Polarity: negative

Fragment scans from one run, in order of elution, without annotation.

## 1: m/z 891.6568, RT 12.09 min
#m/z	Intensität
96.960	999
241.003	292
889.888	260
890.013	307

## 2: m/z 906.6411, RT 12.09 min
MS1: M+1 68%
#m/z	Intensität
905.626	7
906.638	999
906.794	25
907.109	6

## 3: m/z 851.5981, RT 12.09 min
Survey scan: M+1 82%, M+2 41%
#m/z	Intensität
851.596	999
851.679	34
851.716	41
851.747	35
851.783	24
851.816	20
851.850	13
851.920	8
851.987	10
852.056	8

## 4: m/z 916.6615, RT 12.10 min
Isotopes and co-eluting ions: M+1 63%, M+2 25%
#m/z	Intensität
916.659	999
916.784	27
916.995	6
917.061	6

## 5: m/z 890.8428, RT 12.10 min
#m/z	Intensität
96.960	999
241.003	295
888.444	284
888.518	225
888.805	263
889.281	236

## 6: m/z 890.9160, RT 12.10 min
#m/z	Intensität
96.960	999

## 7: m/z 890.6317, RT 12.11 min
#m/z	Intensität
96.960	18
888.082	6
888.607	5
890.633	999

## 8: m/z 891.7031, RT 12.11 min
#m/z	Intensität
96.960	999
241.003	310
890.088	230
890.199	270

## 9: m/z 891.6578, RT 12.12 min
#m/z	Intensität
96.960	999
241.003	250
889.557	182
889.928	194
889.994	295
890.125	296

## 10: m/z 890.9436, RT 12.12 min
#m/z	Intensität
96.960	999
241.003	283
888.880	226
889.109	241
889.335	223

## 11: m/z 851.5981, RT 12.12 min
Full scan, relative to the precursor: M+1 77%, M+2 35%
#m/z	Intensität
851.596	999
851.715	23
851.985	7

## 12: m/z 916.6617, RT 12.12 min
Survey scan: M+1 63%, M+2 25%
#m/z	Intensität
916.659	999
916.784	31
916.995	6
917.063	9

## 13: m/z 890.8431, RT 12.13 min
#m/z	Intensität
96.960	63
241.003	23
888.395	19
888.537	22
888.882	17
888.977	21
889.060	18
889.166	24
889.266	23
890.831	999
890.850	621

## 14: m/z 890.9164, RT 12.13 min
#m/z	Intensität
96.960	999
889.323	366

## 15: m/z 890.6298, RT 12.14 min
#m/z	Intensität
96.960	21
241.003	7
888.877	8
889.032	7
890.631	999

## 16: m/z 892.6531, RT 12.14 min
#m/z	Intensität
96.960	999
891.071	251

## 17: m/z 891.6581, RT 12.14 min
#m/z	Intensität
96.960	999
241.003	325
889.440	223

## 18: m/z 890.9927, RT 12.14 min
#m/z	Intensität
96.960	66
241.002	25
888.977	21
889.312	21
889.483	21
890.990	999

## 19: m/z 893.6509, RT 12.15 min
#m/z	Intensität
96.960	11
98.955	5
893.659	999

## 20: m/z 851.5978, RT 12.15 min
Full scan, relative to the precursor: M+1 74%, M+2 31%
#m/z	Intensität
792.676	6
851.596	999

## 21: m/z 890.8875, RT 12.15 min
#m/z	Intensität
96.960	62
241.003	26
888.452	15
888.563	15
888.952	15
889.245	29
889.306	14
890.898	999

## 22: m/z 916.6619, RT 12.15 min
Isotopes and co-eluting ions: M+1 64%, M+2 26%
#m/z	Intensität
916.659	999
916.783	26
917.060	6

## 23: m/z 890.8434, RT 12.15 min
#m/z	Intensität
96.960	161
241.003	59
887.860	45
888.107	43
888.657	39
888.981	42
889.035	42
889.106	49
889.237	42
889.329	59
890.834	999

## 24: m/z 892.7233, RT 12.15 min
#m/z	Intensität
96.960	36
241.002	11
892.725	999

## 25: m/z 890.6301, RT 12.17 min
#m/z	Intensität
96.960	19
241.003	7
509.437	5
888.863	6
889.022	5
889.093	8
890.632	999

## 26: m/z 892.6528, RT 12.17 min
#m/z	Intensität
96.960	999

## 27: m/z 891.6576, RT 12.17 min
#m/z	Intensität
96.960	999
241.003	313
888.956	156
890.032	454
890.099	191

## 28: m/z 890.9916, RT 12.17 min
#m/z	Intensität
96.960	64
241.003	24
888.327	21
888.656	17
888.802	18
889.070	14
889.329	17
890.990	999

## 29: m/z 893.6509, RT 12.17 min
#m/z	Intensität
96.960	999
891.840	380

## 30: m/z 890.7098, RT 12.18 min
#m/z	Intensität
96.960	25
241.003	7
888.130	6
888.425	6
888.558	7
888.653	6
888.983	8
890.711	999
